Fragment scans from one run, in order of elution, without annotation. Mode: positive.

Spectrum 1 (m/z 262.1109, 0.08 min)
- major (above 15% of base peak): 73.047 91.058 239.095
- minor (below 15%): 88.022 133.171 207.033 209.762 221.084

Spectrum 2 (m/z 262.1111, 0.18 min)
- major (above 15% of base peak): 73.047 91.058 239.095
- minor (below 15%): 71.891 116.052 151.162 220.247 221.084 226.042

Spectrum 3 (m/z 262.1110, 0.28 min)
- major (above 15% of base peak): 73.047 91.058 239.095
- minor (below 15%): 221.084 239.067

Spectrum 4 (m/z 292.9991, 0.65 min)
- major (above 15% of base peak): 61.011 68.050 134.956 150.951 152.967 172.992 178.946 196.957 232.995
- minor (below 15%): 149.023 165.999 168.962 183.025 210.958

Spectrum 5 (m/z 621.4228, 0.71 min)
- major (above 15% of base peak): 74.097 183.162
- minor (below 15%): 147.186 185.160 303.327

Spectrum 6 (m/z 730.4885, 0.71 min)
- major (above 15% of base peak): 74.097 147.185 183.162 185.159
- minor (below 15%): 184.166 223.126 292.229 294.223 401.293 403.288

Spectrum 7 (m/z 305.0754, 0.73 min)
- major (above 15% of base peak): 132.991 156.990 159.006 173.022 175.001 176.033 177.017 190.998 201.016 202.996 218.043 220.022 229.012 305.075

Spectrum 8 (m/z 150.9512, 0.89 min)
- major (above 15% of base peak): 61.011 72.938 73.047 91.058 120.941 138.951 150.951
- minor (below 15%): 81.071 90.948 95.086 100.025 105.918 128.020 135.928

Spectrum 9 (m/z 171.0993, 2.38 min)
- major (above 15% of base peak): 72.045 83.086 89.071 171.099
- minor (below 15%): 55.055 89.940 97.008 100.112 107.951 130.967 141.971 144.965 148.019 148.977

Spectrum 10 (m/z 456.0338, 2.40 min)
- major (above 15% of base peak): 106.066 204.013 289.011
- minor (below 15%): 116.966 174.038 183.954 186.003 232.009 242.053 271.002 271.987 343.022 402.062 410.029

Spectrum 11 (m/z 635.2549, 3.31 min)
- major (above 15% of base peak): 186.050 212.029 230.040 340.113
- minor (below 15%): 90.115 119.879 119.990 179.084 201.856 353.060 356.274 376.274

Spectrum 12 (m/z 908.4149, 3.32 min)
- major (above 15% of base peak): 318.131
- minor (below 15%): 201.964 208.058 216.803 274.141 303.338 336.012 336.141 359.159 446.980 514.350

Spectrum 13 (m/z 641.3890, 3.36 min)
- major (above 15% of base peak): 74.097
- minor (below 15%): 57.071 60.083 89.060 133.086 177.115 271.962 302.732 303.330 369.270 415.253 488.342 614.069 633.073

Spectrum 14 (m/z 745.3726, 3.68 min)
- major (above 15% of base peak): 144.081 212.128 355.201
- minor (below 15%): 224.128

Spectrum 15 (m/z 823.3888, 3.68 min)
- major (above 15% of base peak): 144.081 355.202
- minor (below 15%): 118.843 212.128 224.128 303.326 602.324

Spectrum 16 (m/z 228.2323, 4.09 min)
- major (above 15% of base peak): 204.967 228.232
- minor (below 15%): 60.045 71.086 72.938 86.896 90.948 155.851 183.117 186.956 219.055 219.079 222.977

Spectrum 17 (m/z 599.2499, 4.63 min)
- major (above 15% of base peak): 466.175 555.224 599.250
- minor (below 15%): 234.128 303.311 331.144 378.164 394.155 406.155 438.184 439.188 471.178 497.192 581.240

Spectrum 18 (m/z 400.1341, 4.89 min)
- major (above 15% of base peak): 90.977 212.030 244.055 332.146
- minor (below 15%): 50.021 62.982 74.097 120.879 205.891 210.176 219.169 262.068 293.286 315.770

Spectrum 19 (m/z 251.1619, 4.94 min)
- major (above 15% of base peak): 59.050 251.162
- minor (below 15%): 227.998

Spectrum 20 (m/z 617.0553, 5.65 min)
- major (above 15% of base peak): 307.008 335.003 337.019 353.013 362.998 381.008
- minor (below 15%): 220.180 319.011 323.001 352.018 404.022 508.394 567.072

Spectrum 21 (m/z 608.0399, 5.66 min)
- major (above 15% of base peak): 218.231 310.999 312.980 326.995 330.990 354.990
- minor (below 15%): 97.004 132.960 268.989 288.978 303.339 340.971 358.981 374.892

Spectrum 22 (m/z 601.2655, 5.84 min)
- major (above 15% of base peak): 198.055 212.071 217.860 287.081 315.076 347.103 408.171
- minor (below 15%): 249.138 333.086 333.159 436.166 468.188 480.177 569.238

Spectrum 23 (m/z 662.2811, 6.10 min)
- major (above 15% of base peak): 57.071 74.097
- minor (below 15%): 89.962 203.171 204.828 223.198

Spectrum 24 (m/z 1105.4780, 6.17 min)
- major (above 15% of base peak): 368.037 676.211
- minor (below 15%): 80.877 303.323 348.186 367.956 374.172 376.185 536.105 633.167

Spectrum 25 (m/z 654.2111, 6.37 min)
- major (above 15% of base peak): 248.095 301.016 302.024 303.031 329.011 344.021 346.037
- minor (below 15%): 220.099 221.107 222.115 271.989 287.000 300.021 426.064

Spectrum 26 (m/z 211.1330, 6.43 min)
- major (above 15% of base peak): 70.066 71.050 86.097 111.044 123.081 125.096 151.112 153.091 211.131
- minor (below 15%): 95.086 107.086 127.076 165.127 193.158

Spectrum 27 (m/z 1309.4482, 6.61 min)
- major (above 15% of base peak): 181.133 209.129 291.170 299.017 301.035 303.031 355.044 357.042 383.039 385.037 426.080 428.080 636.217 638.216

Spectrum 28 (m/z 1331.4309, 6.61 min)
- major (above 15% of base peak): 368.037 370.035 376.180 633.168 635.169 676.208 678.205
- minor (below 15%): 138.053 324.996 348.189 369.039 374.168 375.177 538.116

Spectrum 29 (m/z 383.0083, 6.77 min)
- major (above 15% of base peak): 341.981 355.961 359.992
- minor (below 15%): 154.017 303.324 313.986 360.040

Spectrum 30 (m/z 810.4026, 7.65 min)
- major (above 15% of base peak): 543.294 588.317 742.414
- minor (below 15%): 62.064 86.106 100.076 328.164 350.146 376.376 396.227 423.237 610.297 679.324 724.401

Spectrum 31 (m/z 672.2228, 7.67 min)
- major (above 15% of base peak): 70.066 181.134 209.129 211.145 248.095 291.170 301.016 302.023 319.026 329.011 426.064 444.074
- minor (below 15%): 83.050 398.067

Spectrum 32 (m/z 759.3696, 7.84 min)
- major (above 15% of base peak): 405.210 759.367
- minor (below 15%): 134.106 602.284

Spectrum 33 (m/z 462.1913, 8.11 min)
- major (above 15% of base peak): 74.097 107.049 255.065 389.102
- minor (below 15%): 57.071

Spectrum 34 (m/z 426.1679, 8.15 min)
- major (above 15% of base peak): 74.097 255.042 353.079
- minor (below 15%): 57.070 82.943 83.043 120.098 248.759 309.296 335.068

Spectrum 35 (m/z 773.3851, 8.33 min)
- major (above 15% of base peak): 419.226 773.382
- minor (below 15%): 84.984 120.868 134.054 190.011 247.105 248.138 322.173 467.897 572.287 602.285 705.583 715.232

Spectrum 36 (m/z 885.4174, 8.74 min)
- major (above 15% of base peak): 74.097 105.034 122.060
- minor (below 15%): 66.039 79.883 219.092 219.118 245.779 273.117 286.106 708.014 784.306 796.789

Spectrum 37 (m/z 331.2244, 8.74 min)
- major (above 15% of base peak): 217.190 331.225
- minor (below 15%): 98.985 303.310 303.345

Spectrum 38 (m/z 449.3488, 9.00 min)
- major (above 15% of base peak): 74.097 376.259
- minor (below 15%): 57.071 209.129 292.202 293.186 302.187 449.346

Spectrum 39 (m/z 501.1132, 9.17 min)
- major (above 15% of base peak): 90.977 220.153 433.126
- minor (below 15%): 133.170 199.891

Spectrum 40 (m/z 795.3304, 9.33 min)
- major (above 15% of base peak): 391.195 584.285 630.289 727.342
- minor (below 15%): 160.035 248.137 294.142 317.158 363.164 413.179 460.216 474.200 541.241 749.321

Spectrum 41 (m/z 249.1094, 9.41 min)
- major (above 15% of base peak): 193.101 206.109 219.080 221.097 221.133 231.117 234.103
- minor (below 15%): 179.086 192.093 207.081 207.116 216.093 218.138 233.096

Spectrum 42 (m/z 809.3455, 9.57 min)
- major (above 15% of base peak): 405.211 584.284 741.358
- minor (below 15%): 174.050 205.095 294.143 363.164 427.193 474.206 496.213 513.245 541.241 630.289 763.341

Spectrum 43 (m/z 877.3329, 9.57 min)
- major (above 15% of base peak): 584.284 741.359
- minor (below 15%): 157.874 169.097 198.016 220.001 220.023 294.142 405.210 474.199 533.584 630.289 763.344

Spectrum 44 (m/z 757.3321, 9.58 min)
- major (above 15% of base peak): 757.332
- minor (below 15%): 80.967 303.322 379.137 405.214 421.185 490.209 557.217 575.217 600.259 646.262 729.336

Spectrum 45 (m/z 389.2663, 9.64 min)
- major (above 15% of base peak): 220.174 389.265
- minor (below 15%): 93.070 140.859 184.891

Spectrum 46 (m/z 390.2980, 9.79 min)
- major (above 15% of base peak): 74.097 218.622 390.300
- minor (below 15%): 88.488 98.547 195.470 303.333

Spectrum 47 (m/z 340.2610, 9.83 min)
- major (above 15% of base peak): 74.097 98.985
- minor (below 15%): 57.071 155.047

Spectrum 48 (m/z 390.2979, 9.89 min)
- major (above 15% of base peak): 74.097 219.793 390.303
- minor (below 15%): 100.084 106.082

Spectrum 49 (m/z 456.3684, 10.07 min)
- major (above 15% of base peak): 74.097 415.114
- minor (below 15%): 57.071 121.890 184.889 218.171 252.877 261.840 357.239

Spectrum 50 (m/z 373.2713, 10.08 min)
- major (above 15% of base peak): 373.273
- minor (below 15%): 56.955 75.021

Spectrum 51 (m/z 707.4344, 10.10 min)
- major (above 15% of base peak): 218.243 461.287 493.317 675.403 707.427
- minor (below 15%): 52.969 69.955 113.069 218.218 298.128 303.327 341.706 354.345 379.803

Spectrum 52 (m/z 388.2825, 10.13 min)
- major (above 15% of base peak): 388.284
- minor (below 15%): 74.097 89.060 145.937 184.889 224.960 252.878 303.316

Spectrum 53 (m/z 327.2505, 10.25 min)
- major (above 15% of base peak): 95.016 327.250
- minor (below 15%): 77.006 89.060 90.977 109.102 112.955 118.032 120.116 123.116 217.875 217.900 238.146 303.330

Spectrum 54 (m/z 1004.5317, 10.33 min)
- major (above 15% of base peak): 397.236 409.234 429.260 636.310 936.545
- minor (below 15%): 174.050 209.042 213.038 214.045 320.111 345.204 381.242 427.246 453.226

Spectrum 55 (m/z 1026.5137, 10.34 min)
- major (above 15% of base peak): 174.050 397.235 419.217 429.261 636.309
- minor (below 15%): 202.045 213.038 214.045 240.022 427.245 436.182 451.242 596.316 618.298

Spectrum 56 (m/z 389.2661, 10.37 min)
- major (above 15% of base peak): 184.889 389.265
- minor (below 15%): 119.086 166.031 303.341

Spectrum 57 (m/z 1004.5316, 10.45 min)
- major (above 15% of base peak): 174.050 213.037 214.045 397.235 409.236 429.260 636.311 936.545
- minor (below 15%): 209.042 303.337 320.110 345.203 381.240 453.223

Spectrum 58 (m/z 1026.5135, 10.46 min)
- major (above 15% of base peak): 140.069 397.234 419.218 429.263 636.313
- minor (below 15%): 174.051 202.045 213.037 214.045 405.205 436.185 451.240 596.313 618.301

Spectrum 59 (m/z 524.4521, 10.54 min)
- major (above 15% of base peak): 74.097 184.889
- minor (below 15%): 50.942 57.071 223.789 252.875

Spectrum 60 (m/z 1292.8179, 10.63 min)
- major (above 15% of base peak): 1112.741 1134.724 1224.831
- minor (below 15%): 136.088 377.254 575.394 646.429 787.542 832.558 858.571 939.597 1084.746 1196.833 1206.812

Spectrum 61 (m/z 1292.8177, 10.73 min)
- major (above 15% of base peak): 1112.741 1134.723 1224.831
- minor (below 15%): 136.088 490.337 561.369 575.395 646.425 787.537 858.571 886.593 1084.749 1196.847 1206.818

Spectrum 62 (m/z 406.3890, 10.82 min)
- major (above 15% of base peak): 74.097 303.334
- minor (below 15%): 57.071 277.293 303.296

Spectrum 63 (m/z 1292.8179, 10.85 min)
- major (above 15% of base peak): 1112.746 1134.722 1224.831
- minor (below 15%): 136.087 136.099 575.391 589.416 646.430 915.617 939.591 1084.744 1178.808 1196.834 1206.811

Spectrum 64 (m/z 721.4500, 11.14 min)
- major (above 15% of base peak): 689.423
- minor (below 15%): 100.076 197.079 217.870 303.321 322.913 457.290 475.303 497.323 577.383 595.392 661.275 671.412 689.561

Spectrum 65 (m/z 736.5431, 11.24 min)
- major (above 15% of base peak): 57.071 74.097 219.014
- minor (below 15%): 72.023 153.037 219.035 303.066 439.204 495.264 593.473 684.831 693.024

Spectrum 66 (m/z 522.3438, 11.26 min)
- major (above 15% of base peak): 74.097 369.297
- minor (below 15%): 129.997 303.320

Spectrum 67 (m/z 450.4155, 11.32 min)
- major (above 15% of base peak): 74.097
- minor (below 15%): 57.071 303.342 370.301

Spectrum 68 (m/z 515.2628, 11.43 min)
- major (above 15% of base peak): 142.939 217.015 515.263
- minor (below 15%): 66.098 303.324 349.035

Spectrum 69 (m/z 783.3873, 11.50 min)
- major (above 15% of base peak): 495.271 513.280 535.263 715.400 737.381
- minor (below 15%): 128.123 204.958 299.162 303.327 479.297 517.249 577.805 697.388

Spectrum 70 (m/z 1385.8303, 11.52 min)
- major (above 15% of base peak): 675.408 693.418
- minor (below 15%): 461.287 479.298 501.319 581.381 599.392 657.397

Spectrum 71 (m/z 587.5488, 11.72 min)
- major (above 15% of base peak): 587.548
- minor (below 15%): 74.097 95.086 109.065 111.081 121.065 123.080 298.078 303.329 305.314

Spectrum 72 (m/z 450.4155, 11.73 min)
- major (above 15% of base peak): 74.097
- minor (below 15%): 57.071 245.205 303.309 303.346

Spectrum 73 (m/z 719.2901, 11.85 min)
- major (above 15% of base peak): 295.044 296.053 573.232 574.241 659.265 660.278 719.288
- minor (below 15%): 181.085 207.099 417.119 418.126 446.117 504.160 633.251

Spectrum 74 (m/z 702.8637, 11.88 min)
- major (above 15% of base peak): 90.977 158.964 226.952
- minor (below 15%): 74.097 219.756 362.925

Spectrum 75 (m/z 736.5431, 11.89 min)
- major (above 15% of base peak): 74.097
- minor (below 15%): 57.071 64.978 90.977 383.143 424.742 439.203 495.267 551.328 607.392

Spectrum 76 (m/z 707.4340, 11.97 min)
- major (above 15% of base peak): 475.303 689.423 707.429
- minor (below 15%): 198.917 303.307 303.350 337.415 493.312 595.401 671.407 675.405

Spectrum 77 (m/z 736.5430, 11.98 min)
- major (above 15% of base peak): 74.097
- minor (below 15%): 57.071 327.077 383.141 439.203 495.266 551.328 607.391

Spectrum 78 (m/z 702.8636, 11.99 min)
- major (above 15% of base peak): 90.977 158.964 226.952
- minor (below 15%): 74.097 303.330 362.922

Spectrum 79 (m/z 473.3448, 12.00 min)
- major (above 15% of base peak): 473.344
- minor (below 15%): 61.898 64.978 74.097 132.987 220.165 220.186 393.822

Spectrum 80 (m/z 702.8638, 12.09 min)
- major (above 15% of base peak): 90.977 158.964 226.951
- minor (below 15%): 74.097 294.940 303.322 362.926

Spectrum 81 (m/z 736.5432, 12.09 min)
- major (above 15% of base peak): 74.097
- minor (below 15%): 57.071 64.978 90.977 303.338 327.081 383.141 439.202 495.265 551.324 607.387

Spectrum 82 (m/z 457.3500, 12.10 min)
- major (above 15% of base peak): 217.858 457.352
- minor (below 15%): 51.019 52.947 161.971 184.889 303.313 303.347 366.878

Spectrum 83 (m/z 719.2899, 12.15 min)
- major (above 15% of base peak): 295.046 296.052 573.234 574.241 633.249 659.267 660.278 719.291
- minor (below 15%): 219.746 417.116 418.124 446.119 489.137 504.162

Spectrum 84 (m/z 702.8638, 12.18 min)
- major (above 15% of base peak): 90.977 158.964 226.952
- minor (below 15%): 294.941 362.925

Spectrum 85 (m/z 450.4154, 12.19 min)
- major (above 15% of base peak): 74.097
- minor (below 15%): 57.071 57.080 301.868 303.311 303.351 379.365

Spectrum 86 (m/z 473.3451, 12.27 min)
- major (above 15% of base peak): 473.346
- minor (below 15%): 64.978 74.097 90.977 132.988 235.976 303.340 306.190 381.790

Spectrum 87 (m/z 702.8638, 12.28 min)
- major (above 15% of base peak): 90.977 158.964 226.952
- minor (below 15%): 294.939 303.331 362.927

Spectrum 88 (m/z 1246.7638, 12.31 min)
- major (above 15% of base peak): 90.977 158.964 226.951 362.926 430.914
- minor (below 15%): 294.939 498.899 566.888

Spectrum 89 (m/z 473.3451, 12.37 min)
- major (above 15% of base peak): 473.346
- minor (below 15%): 58.059 59.016 64.978 74.097 81.959 97.853 132.987 223.796 261.260 378.203 441.476

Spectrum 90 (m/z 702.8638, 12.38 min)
- major (above 15% of base peak): 90.977 158.964 226.952
- minor (below 15%): 362.925

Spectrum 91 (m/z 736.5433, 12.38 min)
- major (above 15% of base peak): 74.097 90.977
- minor (below 15%): 60.027 158.964 226.950 303.323 495.265 587.862 617.849 721.477

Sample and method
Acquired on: Q Exactive HF
Study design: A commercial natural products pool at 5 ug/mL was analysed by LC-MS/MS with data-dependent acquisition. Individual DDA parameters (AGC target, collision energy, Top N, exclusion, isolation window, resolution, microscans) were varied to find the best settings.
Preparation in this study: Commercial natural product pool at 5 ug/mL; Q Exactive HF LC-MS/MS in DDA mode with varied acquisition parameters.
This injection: dose: 5 ug/mL; material: commercial natural products pool; method: DDA, Top 15
Project: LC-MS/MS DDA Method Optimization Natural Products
